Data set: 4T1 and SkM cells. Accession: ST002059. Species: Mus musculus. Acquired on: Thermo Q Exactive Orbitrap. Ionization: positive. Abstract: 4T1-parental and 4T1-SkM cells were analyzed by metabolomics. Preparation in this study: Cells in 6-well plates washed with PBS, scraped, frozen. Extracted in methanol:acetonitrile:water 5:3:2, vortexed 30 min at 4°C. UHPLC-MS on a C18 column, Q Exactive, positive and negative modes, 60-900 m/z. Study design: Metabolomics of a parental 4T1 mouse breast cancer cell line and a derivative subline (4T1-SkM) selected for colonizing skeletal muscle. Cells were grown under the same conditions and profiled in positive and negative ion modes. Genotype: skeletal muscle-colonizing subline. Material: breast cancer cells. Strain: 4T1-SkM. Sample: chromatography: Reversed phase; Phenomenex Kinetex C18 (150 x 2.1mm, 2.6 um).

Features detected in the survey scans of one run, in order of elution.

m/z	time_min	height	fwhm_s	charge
83.081	1.89	3.8e4	7	-
461.180	1.89	3.7e4	2	-
88.039	1.89	3.2e4	2	-
262.165	1.89	2.7e4	2	-
225.148	1.89	2.5e4	6	-
133.993	1.89	2.4e4	2	-
280.211	1.89	1.5e5	1	-
155.107	1.89	1.5e5	2	-
409.258	1.89	1.2e5	2	-
290.196	1.89	1.2e5	3	-
111.092	1.89	1.1e5	11	-
90.977	1.89	9.2e4	15	-
162.907	1.89	6.9e4	11	-
235.154	1.89	6.7e4	1	-
186.222	1.89	6.0e4	2	-
167.154	1.89	5.4e4	9	-
341.159	1.89	4.4e4	1	-
115.123	1.89	4.3e4	7	-
83.082	1.89	3.9e4	6	-
390.285	1.89	3.5e4	4	-
83.086	1.89	3.1e4	5	-
215.128	1.89	2.9e4	3	-
66.034	1.89	1.9e4	2	-
391.247	1.90	1.5e5	2	-
252.216	1.90	9.7e4	1	-
207.159	1.90	8.6e4	3	-
444.295	1.90	7.1e4	2	-
211.169	1.90	5.9e4	2	-
242.175	1.90	5.6e4	1	-
240.232	1.90	4.3e4	5	-
254.247	1.90	3.9e4	6	-
304.211	1.90	3.9e4	5	-
171.138	1.90	3.7e4	4	-
73.047	1.90	3.2e4	3	-
314.196	1.90	2.9e4	2	-
348.238	1.90	2.5e4	3	-
318.300	1.90	2.8e5	3	1
272.185	1.90	4.6e4	6	-
388.269	1.90	3.1e4	7	-
165.113	1.90	2.4e4	4	-
149.060	1.91	3.5e5	1	-
233.078	1.91	3.1e5	1	-
140.011	1.91	2.6e5	14	-
211.096	1.91	1.3e5	1	-
153.127	1.91	3.1e4	5	-
281.247	1.91	2.9e4	4	-
344.316	1.91	2.8e4	5	-
216.141	1.91	2.6e4	3	-
327.271	1.91	1.8e4	8	-
232.190	1.92	3.1e5	1	-
315.228	1.92	2.3e5	1	-
787.604	1.92	7.6e4	7	-
106.086	1.92	6.6e4	7	-
129.127	1.92	6.2e4	2	-
298.199	1.92	5.4e4	1	-
130.123	1.92	5.2e4	2	-
286.201	1.92	5.1e4	5	-
397.324	1.92	3.9e4	7	-
502.292	1.92	3.9e4	3	-
357.245	1.92	2.9e4	6	-
368.425	1.92	2.8e4	6	-
284.185	1.92	2.8e4	3	-
404.264	1.92	2.6e4	3	-
102.074	1.92	2.2e4	6	-
284.331	1.92	2.0e4	5	-
497.342	1.92	1.8e4	2	-
276.217	1.92	3.0e5	1	-
216.196	1.92	1.1e5	1	-
320.243	1.92	8.1e4	3	-
80.948	1.92	7.8e4	14	-
415.232	1.92	6.1e4	1	-
222.146	1.92	4.3e4	1	-
155.143	1.92	3.2e4	8	-
200.164	1.93	4.2e5	1	-
258.279	1.93	4.1e5	3	1
152.016	1.93	1.5e5	1	-
390.357	1.93	1.5e5	3	1
318.227	1.93	1.3e5	2	-
245.222	1.93	1.2e5	2	-
110.522	1.93	1.1e5	2	-
450.269	1.93	9.6e4	1	-
179.064	1.93	6.0e4	3	-
132.056	1.93	5.5e4	8	-
374.290	1.93	5.3e4	6	-
319.226	1.93	5.1e4	3	-
433.242	1.93	5.0e4	1	-
83.123	1.93	5.0e4	9	-
295.226	1.93	4.5e4	2	-
288.216	1.93	4.5e4	6	-
123.117	1.93	4.5e4	6	-
364.269	1.93	4.3e4	6	-
83.046	1.93	3.5e4	3	-
348.274	1.93	3.3e4	2	-
392.300	1.93	3.3e4	7	-
301.216	1.93	3.2e4	3	-
360.310	1.93	3.1e4	4	-
239.127	1.93	3.1e4	2	-
301.162	1.93	3.1e4	4	-
241.143	1.93	2.7e4	3	-
360.238	1.93	2.6e4	5	-
